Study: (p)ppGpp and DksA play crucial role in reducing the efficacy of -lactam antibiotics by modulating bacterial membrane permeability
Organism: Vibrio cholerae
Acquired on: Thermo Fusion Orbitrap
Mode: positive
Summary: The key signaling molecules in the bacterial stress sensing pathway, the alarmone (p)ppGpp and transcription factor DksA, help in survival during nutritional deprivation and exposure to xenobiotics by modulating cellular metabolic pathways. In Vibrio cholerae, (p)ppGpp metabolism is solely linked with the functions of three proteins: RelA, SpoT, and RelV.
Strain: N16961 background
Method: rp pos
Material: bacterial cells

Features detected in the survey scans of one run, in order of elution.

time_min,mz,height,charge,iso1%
9.09,70.981,7.6e3,-,-
9.09,142.035,6.9e3,-,-
9.11,157.084,3.5e4,-,-
9.11,179.104,2.0e4,-,-
9.11,303.120,1.3e4,-,-
9.11,205.122,1.2e4,-,-
9.11,197.115,1.2e4,-,-
9.11,235.130,1.2e4,-,-
9.11,163.112,1.1e4,-,-
9.11,216.129,7.8e3,-,-
9.11,320.316,6.6e3,-,-
9.14,163.039,3.5e4,-,-
9.14,181.050,3.2e4,-,-
9.14,225.148,3.0e4,-,-
9.14,282.222,1.5e4,-,-
9.14,148.976,1.3e4,-,-
9.14,165.091,1.0e4,-,-
9.14,100.112,8.3e3,-,-
9.14,365.106,7.4e3,-,-
9.17,279.120,4.0e4,-,-
9.17,293.136,3.8e4,-,-
9.17,115.112,2.9e4,-,-
9.17,251.128,2.7e4,-,-
9.17,257.078,1.8e4,-,-
9.17,288.181,1.8e4,-,-
9.17,289.141,1.0e4,-,-
9.17,237.182,9.0e3,-,-
9.20,195.101,4.0e4,-,-
9.20,215.104,1.8e4,-,-
9.20,237.149,1.3e4,-,-
9.20,241.205,8.5e3,-,-
9.20,229.143,7.8e3,-,-
9.23,305.136,3.0e4,-,-
9.23,187.112,2.4e4,-,-
9.23,159.117,2.3e4,-,-
9.23,187.133,2.1e4,-,-
9.23,233.117,1.9e4,-,-
9.23,255.099,1.8e4,-,-
9.23,69.070,1.7e4,-,-
9.23,229.180,9.5e3,-,-
9.23,465.261,8.5e3,-,-
9.23,191.143,8.2e3,-,-
9.26,484.275,2.9e4,-,-
9.26,292.285,2.4e4,-,-
9.26,299.123,1.6e4,-,-
9.26,137.096,1.6e4,-,-
9.26,734.471,1.1e4,-,-
9.26,161.096,1.0e4,-,-
9.26,175.985,9.8e3,-,-
9.26,134.038,7.3e3,-,-
9.26,312.197,7.0e3,-,-
9.29,121.101,2.6e4,-,-
9.29,185.096,2.3e4,-,-
9.29,231.100,2.2e4,-,-
9.29,241.180,1.6e4,-,-
9.29,151.045,1.2e4,-,-
9.29,313.274,1.1e4,-,-
9.29,379.248,1.1e4,-,-
9.29,413.266,9.9e3,-,-
9.29,174.128,9.8e3,-,-
9.29,162.974,9.7e3,-,-
9.29,227.164,9.7e3,-,-
9.32,353.266,1.4e4,-,-
9.32,483.272,1.2e4,-,-
9.32,505.254,1.1e4,-,-
9.32,357.147,1.1e4,-,-
9.32,175.133,1.0e4,-,-
9.35,177.127,3.8e4,-,-
9.35,504.306,3.0e4,-,-
9.35,205.122,2.9e4,-,-
9.35,393.298,2.6e4,-,-
9.35,183.138,1.9e4,-,-
9.35,207.138,1.5e4,-,-
9.35,263.164,1.2e4,-,-
9.38,217.159,1.1e4,-,-
9.38,217.107,7.6e3,-,-
9.41,762.498,3.4e4,-,-
9.41,313.177,1.6e4,-,-
9.41,171.102,8.9e3,-,-
9.44,405.286,2.2e4,-,-
9.44,172.170,1.1e4,-,-
9.47,183.080,2.6e4,-,-
9.47,214.253,2.6e4,-,-
9.47,393.188,1.8e4,-,-
9.50,186.222,3.7e4,-,-
9.50,235.133,3.6e4,-,-
9.50,87.044,3.2e4,-,-
9.50,372.319,1.7e4,-,-
9.53,257.115,3.8e4,-,-
9.53,165.127,2.6e4,-,-
9.53,263.056,1.9e4,-,-
9.56,321.131,2.8e4,-,-
9.56,341.316,2.7e4,-,-
9.56,263.125,2.6e4,-,-
9.56,237.185,2.2e4,-,-
9.56,478.368,1.9e4,-,-
9.56,147.120,1.8e4,-,-
9.56,270.279,1.7e4,-,-
9.56,219.138,1.6e4,-,-
9.56,353.266,1.5e4,-,-
